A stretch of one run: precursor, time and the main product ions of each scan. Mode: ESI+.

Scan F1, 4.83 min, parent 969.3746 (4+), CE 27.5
2237.246 20
1540.142 17
338.684 14
314.850 15
310.285 26
309.279 100
307.360 13
307.264 24
296.416 13
271.890 12
268.642 10

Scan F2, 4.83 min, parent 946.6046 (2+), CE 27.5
1824.673 14
757.784 14
583.398 18
515.314 13
462.452 10
310.282 15
309.280 100
307.264 26
218.165 10
190.597 9
177.113 20
147.210 8
145.639 9
133.086 61

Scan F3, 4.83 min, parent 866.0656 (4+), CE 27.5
3206.340 17
951.594 13
324.161 10
310.283 27
309.280 100
307.264 14
283.265 13
252.773 11

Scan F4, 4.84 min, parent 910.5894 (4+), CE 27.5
1326.048 13
975.834 11
437.011 11
310.284 20
309.279 100

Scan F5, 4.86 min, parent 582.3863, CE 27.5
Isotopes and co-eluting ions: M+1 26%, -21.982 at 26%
458.397 100
418.743 24
365.358 24
227.903 23
91.953 81
91.948 26

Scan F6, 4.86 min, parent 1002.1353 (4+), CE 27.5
2839.746 16
2681.157 13
2512.313 12
1584.892 10
645.443 13
567.546 9
511.549 9
508.439 18
353.305 8
310.283 18
309.280 100
308.269 10
307.265 16
287.892 8

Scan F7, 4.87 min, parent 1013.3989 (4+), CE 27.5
2945.589 15
1510.993 13
864.194 13
637.071 12
508.492 19
309.280 100
307.266 16

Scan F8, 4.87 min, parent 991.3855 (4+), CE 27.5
807.027 13
694.393 13
657.802 15
376.379 12
342.005 11
310.283 25
309.280 100
307.261 11
285.039 10
283.176 11

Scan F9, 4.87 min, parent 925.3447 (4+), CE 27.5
3282.797 19
2874.394 22
2025.685 17
1176.103 17
979.367 16
769.997 18
508.455 23
327.199 16
310.284 27
309.280 100
307.264 23
286.193 13
282.473 11

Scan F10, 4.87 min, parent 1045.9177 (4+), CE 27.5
3065.644 28
1049.175 22
913.720 23
603.863 22
573.975 20
408.195 19
309.280 100

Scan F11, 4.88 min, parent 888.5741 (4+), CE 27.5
2656.028 11
1793.001 12
1597.116 14
1307.684 10
619.100 10
420.764 8
310.284 24
309.280 100
307.266 17
290.293 9
283.178 8

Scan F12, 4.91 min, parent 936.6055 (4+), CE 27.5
2386.333 12
2099.566 12
1025.870 11
944.175 10
811.569 11
508.402 11
445.554 7
310.283 17
309.280 100
307.265 16
283.176 10
257.525 8

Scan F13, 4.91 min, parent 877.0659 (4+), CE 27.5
2061.692 11
924.446 11
508.477 13
471.222 9
310.284 18
309.279 100
308.270 8
307.264 16
283.263 7
240.829 6

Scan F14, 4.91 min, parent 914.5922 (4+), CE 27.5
3435.479 13
1488.732 10
502.638 10
391.966 8
327.202 9
310.284 15
309.280 100
308.266 7
307.264 14
283.263 15

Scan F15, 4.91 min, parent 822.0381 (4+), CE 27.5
3182.005 18
3046.081 16
1656.238 18
1641.662 16
557.869 14
554.609 13
499.129 12
309.280 100
307.264 22
304.102 15
260.164 9
225.237 9

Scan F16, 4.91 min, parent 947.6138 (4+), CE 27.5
2984.698 12
1323.510 11
710.136 10
618.237 8
613.368 10
590.810 11
533.689 8
525.973 9
310.283 26
309.279 100
307.264 17
283.402 7

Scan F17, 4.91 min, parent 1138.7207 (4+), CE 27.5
3569.489 95
2001.765 82
1462.525 100
797.713 95
523.883 72
521.243 65
519.489 71
403.552 62
363.781 56
344.027 60

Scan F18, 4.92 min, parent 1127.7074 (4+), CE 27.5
3880.800 48
1513.373 34
1403.428 32
1363.659 36
770.086 35
525.869 32
508.643 32
398.834 26
309.280 100

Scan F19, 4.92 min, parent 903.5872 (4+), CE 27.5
3247.335 13
2624.909 14
2563.135 12
2056.221 13
642.662 10
484.370 8
466.944 9
412.331 8
310.285 23
309.280 100
307.264 20
293.141 8
283.177 7

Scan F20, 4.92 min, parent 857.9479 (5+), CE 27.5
2806.268 17
2240.167 16
508.408 17
377.701 11
335.954 10
313.764 10
310.284 19
309.278 100
309.059 9
297.809 10

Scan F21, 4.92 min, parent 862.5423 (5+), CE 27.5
3959.554 13
1942.924 11
683.010 11
649.923 10
644.431 10
509.094 9
488.028 10
482.058 10
416.961 8
404.948 9
368.317 8
310.284 18
309.280 100
307.263 8

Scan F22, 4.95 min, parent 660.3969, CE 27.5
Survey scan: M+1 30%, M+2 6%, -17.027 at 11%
443.491 26
179.954 31
162.957 81
150.902 30
91.954 100
91.947 56
86.097 39
60.924 25
51.034 20

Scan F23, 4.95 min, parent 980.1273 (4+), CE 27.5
3435.074 11
3375.379 14
2752.882 16
1272.350 10
543.566 9
371.230 10
310.283 21
309.279 100
307.264 12

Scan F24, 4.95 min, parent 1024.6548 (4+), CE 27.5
2100.193 18
811.212 13
640.444 16
499.596 12
462.141 14
310.284 23
309.279 100
283.176 11

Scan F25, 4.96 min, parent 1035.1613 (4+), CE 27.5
3475.503 20
2024.095 20
1492.945 19
1344.403 17
1327.265 17
1135.049 18
1120.793 16
631.726 14
575.856 13
441.908 13
423.855 14
310.284 31
309.280 100
307.264 18

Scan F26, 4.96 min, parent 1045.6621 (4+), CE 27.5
807.746 25
749.857 27
674.692 25
508.409 29
508.345 26
334.911 16
310.284 21
309.278 100
307.265 31
302.881 16
298.900 19

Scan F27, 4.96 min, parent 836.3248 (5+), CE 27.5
3087.791 14
1880.568 14
1744.187 13
1695.121 13
777.477 11
739.836 13
616.375 10
558.136 10
497.638 10
495.312 14
318.602 8
310.284 20
309.280 100

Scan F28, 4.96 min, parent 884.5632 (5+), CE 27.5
2447.519 10
2320.925 10
2288.394 10
1812.838 12
1688.924 11
1457.402 10
586.426 10
534.943 9
508.438 11
431.065 8
415.386 9
310.284 18
309.279 100
307.262 9

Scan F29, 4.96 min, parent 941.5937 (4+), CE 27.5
3374.981 14
2680.728 10
2037.837 11
1231.196 10
1159.524 11
508.443 11
508.373 8
467.734 9
431.121 8
310.284 18
309.280 100
307.261 10
283.264 14

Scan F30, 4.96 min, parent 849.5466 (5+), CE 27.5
3469.546 11
2877.788 10
2084.335 9
1164.451 8
1126.378 10
934.615 9
836.119 8
722.890 8
582.196 8
508.426 12
480.969 14
310.284 18
309.279 100
307.264 12

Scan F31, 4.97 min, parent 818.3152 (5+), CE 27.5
3608.074 14
3401.464 14
1833.745 13
1461.340 13
900.689 10
852.322 11
621.798 10
607.567 11
585.731 10
539.450 11
419.699 11
310.283 17
309.279 100
307.264 14

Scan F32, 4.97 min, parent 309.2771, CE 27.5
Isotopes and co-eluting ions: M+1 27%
225.795 40
184.232 40
139.896 35
137.033 36
135.016 44
91.955 84
91.949 100
85.022 33
69.076 31

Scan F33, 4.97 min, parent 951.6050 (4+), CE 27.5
3020.306 27
2587.798 23
2043.353 23
558.449 16
532.479 21
310.282 36
309.279 100
307.265 20
276.142 15
274.616 16
274.241 16

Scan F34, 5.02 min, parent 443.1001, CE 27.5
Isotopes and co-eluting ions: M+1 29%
443.104 100
247.672 2
216.291 2
185.245 2
140.445 2
122.874 2
113.596 2
91.953 6
83.416 2
65.170 2

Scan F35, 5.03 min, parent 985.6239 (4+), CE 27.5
3822.807 18
3231.880 21
2600.289 18
666.227 14
508.291 19
364.507 12
313.767 12
310.285 29
309.281 100
283.263 16
272.632 9

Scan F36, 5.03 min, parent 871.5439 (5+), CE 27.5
2995.999 7
1265.583 6
995.244 6
583.558 6
452.583 5
420.238 5
408.923 5
405.447 4
361.787 4
310.284 21
309.280 100
307.263 8

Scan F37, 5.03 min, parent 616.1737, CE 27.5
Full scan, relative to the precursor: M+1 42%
616.180 100
557.160 37
413.860 27
164.159 24
91.952 79
82.927 26
54.896 21

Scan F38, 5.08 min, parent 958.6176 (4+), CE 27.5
2347.643 6
1075.712 6
887.607 6
695.869 5
664.375 5
415.254 4
371.230 6
310.283 24
309.280 100
308.267 4
307.263 18
283.175 9

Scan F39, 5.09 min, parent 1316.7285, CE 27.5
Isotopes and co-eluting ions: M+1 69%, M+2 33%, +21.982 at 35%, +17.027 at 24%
923.095 24
709.079 26
520.771 25
508.287 25
508.021 31
439.948 24
328.137 23
264.269 74
204.087 100
186.077 34
144.066 31
138.055 27
126.056 23
91.953 70

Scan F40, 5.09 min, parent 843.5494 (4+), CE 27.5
2178.666 12
1569.464 11
1459.423 12
1027.928 10
643.385 9
545.712 8
310.284 23
309.280 100
307.264 23
302.609 7

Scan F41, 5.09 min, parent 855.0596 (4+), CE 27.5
1266.703 8
1125.540 8
607.874 6
574.832 7
571.415 7
556.579 7
514.906 7
508.147 7
507.284 6
490.296 6
310.283 29
309.279 100
307.264 20

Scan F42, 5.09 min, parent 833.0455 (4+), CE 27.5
882.883 5
514.915 4
508.469 7
439.563 5
419.226 5
310.283 21
309.279 100
307.266 14
239.149 5

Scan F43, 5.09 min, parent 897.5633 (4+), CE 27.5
3358.755 11
1991.245 12
779.124 10
744.998 8
675.828 10
412.816 7
310.284 17
309.280 100
283.264 19

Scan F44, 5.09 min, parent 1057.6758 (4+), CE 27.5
3852.056 17
3644.425 20
3355.867 16
2089.427 18
722.306 16
653.220 56
621.427 14
534.940 14
514.694 13
508.425 17
310.282 20
309.279 100

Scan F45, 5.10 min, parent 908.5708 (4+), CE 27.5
3040.479 16
1260.720 14
956.596 12
508.452 19
506.109 14
383.468 10
310.282 21
309.280 100
308.270 10
283.264 19
261.490 9
256.517 10

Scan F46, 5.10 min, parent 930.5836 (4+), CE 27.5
2738.389 12
1416.646 11
886.225 11
541.563 9
508.394 15
310.283 12
309.280 100
283.266 8

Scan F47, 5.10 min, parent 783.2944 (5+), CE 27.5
2769.550 18
1483.464 17
1351.231 18
620.104 17
545.121 15
508.583 14
310.284 21
309.280 100
300.897 20
283.264 16

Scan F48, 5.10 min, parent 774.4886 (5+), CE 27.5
3718.058 19
1494.001 19
900.914 16
601.368 14
525.092 16
508.446 16
495.582 13
482.382 16
478.500 14
391.638 12
310.283 15
309.279 100
283.262 15

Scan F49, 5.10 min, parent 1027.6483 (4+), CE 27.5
1810.905 40
1053.433 36
799.034 31
714.866 31
626.972 31
500.473 48
482.459 59
391.272 35
380.360 28
309.279 100
283.261 26

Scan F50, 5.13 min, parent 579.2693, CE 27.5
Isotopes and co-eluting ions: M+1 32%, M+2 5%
424.112 7
339.356 8
299.082 8
203.002 7
184.074 17
164.921 100
142.939 18
104.107 13
94.911 8
93.108 8
91.953 16
91.948 13
76.902 6

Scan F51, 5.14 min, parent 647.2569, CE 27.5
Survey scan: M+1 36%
614.892 4
348.307 3
232.909 48
186.080 4
185.078 6
184.074 22
164.921 100
142.939 38
109.925 3
91.953 6
61.074 3

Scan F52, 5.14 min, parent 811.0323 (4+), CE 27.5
1009.213 7
950.854 9
508.275 12
503.825 6
495.470 6
376.956 6
310.283 26
309.280 100
307.264 17
297.522 6
283.265 6

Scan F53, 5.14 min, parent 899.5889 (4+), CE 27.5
2936.182 6
1336.723 5
1077.251 5
310.285 16
309.279 100
307.265 9
271.534 3

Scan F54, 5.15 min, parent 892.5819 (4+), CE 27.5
3270.104 13
2523.207 12
1091.196 10
837.779 12
824.518 43
768.530 10
537.516 11
508.360 14
490.515 9
407.794 8
310.284 18
309.280 100
307.264 8

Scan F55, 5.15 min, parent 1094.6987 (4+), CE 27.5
3932.690 32
3176.547 34
2866.735 36
1429.361 28
701.868 41
508.403 46
309.280 100

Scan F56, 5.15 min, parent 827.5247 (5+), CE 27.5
2313.736 11
2121.843 10
2116.388 10
2008.978 10
1937.439 11
651.674 8
645.157 8
508.371 12
459.283 11
405.676 8
316.097 8
310.283 25
309.280 100
283.264 23

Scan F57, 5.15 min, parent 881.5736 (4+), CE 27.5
2086.211 12
1028.252 9
925.654 9
903.954 10
749.834 9
609.195 8
310.283 11
309.280 100
307.265 11
283.265 17
252.476 6

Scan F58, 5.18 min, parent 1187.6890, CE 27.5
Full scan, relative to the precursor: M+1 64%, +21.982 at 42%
388.989 48
242.834 42
204.088 81
186.077 70
147.163 42
138.056 69
91.955 58
91.950 100
89.060 54
83.086 35
82.114 37

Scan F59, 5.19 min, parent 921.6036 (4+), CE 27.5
2688.313 8
2019.873 7
1283.917 6
1105.996 6
777.996 6
700.759 6
508.321 5
433.354 5
390.347 4
340.973 5
310.285 21
309.280 100
307.262 11

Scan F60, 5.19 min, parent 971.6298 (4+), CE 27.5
2234.901 18
1596.441 16
1389.655 16
1149.351 16
696.058 16
598.945 13
508.340 25
310.283 14
309.280 100
307.263 28

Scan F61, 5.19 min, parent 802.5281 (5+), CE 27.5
2517.564 13
1290.795 12
802.531 17
562.831 9
538.277 12
520.277 28
502.263 31
478.909 10
402.634 9
310.283 23
309.280 100
277.903 8

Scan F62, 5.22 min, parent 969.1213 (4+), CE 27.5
2509.524 6
1243.773 6
656.613 5
403.102 5
378.908 4
329.411 4
327.203 6
310.283 16
309.280 100
307.264 8
283.788 3
281.247 4

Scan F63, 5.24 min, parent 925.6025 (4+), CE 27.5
2937.118 8
1061.297 7
632.996 7
364.389 6
337.044 6
330.217 5
327.203 9
310.284 22
309.314 7
309.280 100
307.265 12
283.263 10
281.248 6
266.413 6

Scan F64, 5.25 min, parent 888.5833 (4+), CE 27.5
656.496 4
625.844 4
506.690 3
472.897 3
375.208 4
310.281 20
309.280 100
307.263 6
283.263 4
283.178 4

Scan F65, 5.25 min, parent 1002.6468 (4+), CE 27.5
3115.478 5
1964.710 5
1907.599 5
759.398 4
639.741 4
508.347 5
443.306 4
415.256 5
371.231 6
327.202 7
310.283 22
309.280 100
307.266 11
283.178 5

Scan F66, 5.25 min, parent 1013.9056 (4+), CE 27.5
3201.161 7
1978.249 7
1773.108 7
1004.112 7
846.588 6
661.910 5
437.214 5
419.233 6
418.579 5
415.253 6
327.201 6
310.283 18
309.280 100
307.264 5

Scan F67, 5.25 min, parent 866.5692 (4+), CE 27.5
2793.131 6
2410.043 4
1337.062 4
969.656 4
798.492 15
411.387 3
310.283 19
309.280 100
307.265 8
301.048 3
283.265 3
239.151 3

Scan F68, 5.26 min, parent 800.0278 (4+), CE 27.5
1522.871 9
1179.479 9
930.490 7
689.216 6
667.093 7
528.398 6
310.284 17
309.279 100
307.263 16
283.179 8
260.122 5
239.150 7

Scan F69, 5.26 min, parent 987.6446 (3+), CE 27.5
1896.582 9
1872.675 9
1026.687 8
916.842 9
864.359 8
757.971 8
729.933 8
417.374 6
310.284 17
309.279 100
307.264 18
302.360 7
214.494 5

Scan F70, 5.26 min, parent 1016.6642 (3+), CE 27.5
2636.763 19
2535.778 21
697.458 13
310.287 13
309.280 100
307.266 20
300.213 11
291.241 13
225.071 11

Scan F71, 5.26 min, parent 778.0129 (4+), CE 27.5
1599.557 12
822.102 9
465.821 9
431.333 9
373.129 8
317.574 7
310.283 17
309.279 100
307.264 34
300.198 7
283.265 11
216.016 6

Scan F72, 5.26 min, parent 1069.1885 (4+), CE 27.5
3852.353 17
2646.978 18
1936.296 14
724.685 11
678.702 14
589.030 11
310.284 22
309.279 100

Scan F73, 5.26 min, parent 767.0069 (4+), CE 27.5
2595.542 12
1315.379 10
988.803 11
801.378 9
452.128 11
389.032 8
385.013 8
310.284 12
309.279 100
307.264 16

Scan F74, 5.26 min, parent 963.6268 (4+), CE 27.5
2570.512 13
2256.286 14
1913.616 15
777.412 13
559.411 11
508.320 14
391.674 9
310.285 18
309.279 100
307.266 12
283.264 30
281.250 18

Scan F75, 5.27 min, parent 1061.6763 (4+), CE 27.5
3151.070 19
1998.713 17
476.324 13
456.136 15
359.018 12
356.609 11
324.088 16
310.281 17
309.279 100
293.250 12

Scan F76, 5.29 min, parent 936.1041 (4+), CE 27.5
732.421 24
676.357 17
638.305 19
582.241 23
581.240 24
564.235 20
528.306 44
527.301 38
472.243 30
471.239 31
416.179 28
415.176 39
310.283 21
309.280 100

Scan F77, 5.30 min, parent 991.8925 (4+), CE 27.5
3352.426 8
550.254 4
496.417 4
435.131 4
415.255 5
371.228 5
327.204 7
310.283 18
309.279 100
307.263 4
286.646 4
283.264 4

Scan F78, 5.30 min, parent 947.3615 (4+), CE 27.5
2977.397 8
2759.233 9
1454.541 6
1057.412 6
661.357 5
508.300 5
417.230 5
371.227 5
327.199 5
310.282 19
309.279 100
307.264 8
283.264 6
283.175 7

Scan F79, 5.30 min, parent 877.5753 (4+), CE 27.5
2834.652 5
1139.407 4
813.469 4
758.821 4
743.667 4
559.099 4
463.254 3
419.228 4
345.895 3
310.283 20
309.279 100
307.265 9
283.263 3
283.175 4

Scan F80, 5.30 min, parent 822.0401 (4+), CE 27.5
1862.156 7
1554.758 6
1115.688 5
930.351 5
540.143 5
331.177 4
310.285 13
309.280 100
307.264 20
255.007 3
231.249 4

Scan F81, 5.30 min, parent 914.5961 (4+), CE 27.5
2836.949 5
610.666 4
540.263 4
508.266 5
322.940 4
310.282 19
309.279 100
307.264 15
293.189 3
290.225 3
288.993 3
283.265 8
283.175 8

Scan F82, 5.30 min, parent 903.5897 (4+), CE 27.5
1923.651 6
1005.042 6
517.049 5
482.208 5
327.203 8
310.283 16
309.280 100
307.263 8
286.976 4
283.264 6
283.178 5
282.815 4

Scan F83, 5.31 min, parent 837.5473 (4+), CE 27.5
2051.253 9
1512.894 9
958.141 8
656.256 8
644.381 7
567.409 8
477.415 7
409.891 8
310.280 12
309.279 100
307.263 11
283.263 14
239.145 6

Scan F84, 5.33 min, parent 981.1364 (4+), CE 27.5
3005.664 6
1598.904 5
684.843 4
670.883 3
665.443 3
507.274 4
496.538 3
415.257 5
371.229 4
371.178 3
327.207 4
310.284 22
309.280 100
283.176 6

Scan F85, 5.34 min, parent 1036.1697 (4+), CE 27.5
1519.143 6
924.802 6
633.005 5
561.103 5
543.745 5
456.184 5
327.205 6
310.283 20
309.280 100
283.174 6

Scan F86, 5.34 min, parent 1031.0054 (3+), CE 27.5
2837.379 16
1592.766 13
1419.384 14
582.640 13
453.224 11
383.812 10
349.145 9
310.283 13
309.280 100
307.264 26
283.834 8
268.386 9
220.556 7

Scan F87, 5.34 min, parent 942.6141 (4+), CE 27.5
2546.453 10
942.605 59
463.258 9
310.284 22
309.279 100
307.264 25
287.152 8

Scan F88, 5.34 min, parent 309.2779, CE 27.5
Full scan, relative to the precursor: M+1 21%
309.279 53
98.004 30
91.955 59
91.949 100

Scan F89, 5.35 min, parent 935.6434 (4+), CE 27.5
732.420 26
676.365 20
638.309 23
584.374 11
582.243 26
581.239 13
528.308 29
527.299 31
472.244 22
471.239 26
416.182 16
415.176 23
310.283 12
309.280 100

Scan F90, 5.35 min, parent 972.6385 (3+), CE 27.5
2748.200 14
2163.163 15
1096.874 11
988.995 11
764.140 9
680.155 10
562.791 9
447.001 8
327.195 9
310.283 24
309.279 100
308.266 12
307.264 34
244.548 8

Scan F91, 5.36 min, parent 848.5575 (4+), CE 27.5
2923.158 12
1350.809 10
953.975 11
710.091 11
598.273 10
529.082 10
523.253 9
403.371 8
310.283 14
309.279 100
307.264 12
283.264 29
283.178 8
239.149 10

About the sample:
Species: Mus musculus
MS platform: Thermo Q Exactive Orbitrap
Material: blood plasma
Treatment: vehicle
Medium: linoleic acid-enriched diet
Run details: diet: LA; sample source: Plasma; chromatography: Reversed phase; Thermo Acclaim C30 (150 x 2.1mm,3um)
Title: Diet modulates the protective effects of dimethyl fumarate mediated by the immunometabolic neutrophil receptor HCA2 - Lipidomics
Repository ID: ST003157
